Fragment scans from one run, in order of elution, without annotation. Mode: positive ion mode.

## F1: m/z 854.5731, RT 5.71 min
184.0723 76
577.5164 999
837.5502 166
854.5666 855

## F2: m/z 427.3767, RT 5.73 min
59.0635 108
71.0905 79
74.0961 323
88.1109 264
139.1107 55
185.1140 999
283.3186 158
298.3600 162
353.3441 88
354.3699 382
368.3744 631
371.3644 866
382.4096 138
410.4090 262

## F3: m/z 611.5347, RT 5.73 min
59.0646 33
298.3456 408
299.3502 424
387.1229 84
443.1739 101
443.1923 58
499.2321 616
553.4943 72
555.2906 43
555.3142 384
611.5431 999

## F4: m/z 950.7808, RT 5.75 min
298.3473 999
611.5116 53
740.5609 30
950.7787 904

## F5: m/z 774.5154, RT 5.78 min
184.0741 82
298.3445 182
299.3537 48
589.5153 999
589.5565 45
774.5132 606

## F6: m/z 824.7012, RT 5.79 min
298.3472 899
639.5242 37
824.7032 999

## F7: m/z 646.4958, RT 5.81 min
88.1135 105
279.0842 23
298.3475 84
299.3401 30
368.3524 72
368.4002 49
368.4287 123
503.3630 15
646.4988 999

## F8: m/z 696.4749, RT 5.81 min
298.3445 71
381.1188 33
493.2498 56
511.2556 31
549.3145 146
567.3159 75
581.5514 68
605.3782 56
605.3899 49
623.3782 107
661.4340 839
679.4478 999
696.4759 462

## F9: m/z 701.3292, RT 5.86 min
184.0784 45
298.3435 111
299.3463 57
575.5046 999

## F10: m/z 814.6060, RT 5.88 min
184.0722 162
298.3479 50
342.3055 57
627.5358 174
628.5385 193
629.5422 699
672.4926 34
673.4991 37
673.5233 40
756.5522 999

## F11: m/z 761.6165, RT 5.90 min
184.0737 401
185.0763 44
576.5157 40
703.5724 999

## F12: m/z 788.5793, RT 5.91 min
603.5345 999
647.5031 145

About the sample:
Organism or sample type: Mus musculus
Study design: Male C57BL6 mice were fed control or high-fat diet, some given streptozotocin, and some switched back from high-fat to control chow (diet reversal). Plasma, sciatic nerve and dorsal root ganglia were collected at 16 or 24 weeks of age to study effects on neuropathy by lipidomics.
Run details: material: dorsal root ganglia; treatment: high-fat diet; time: 16 weeks of age; strain: C57BL/6
Project: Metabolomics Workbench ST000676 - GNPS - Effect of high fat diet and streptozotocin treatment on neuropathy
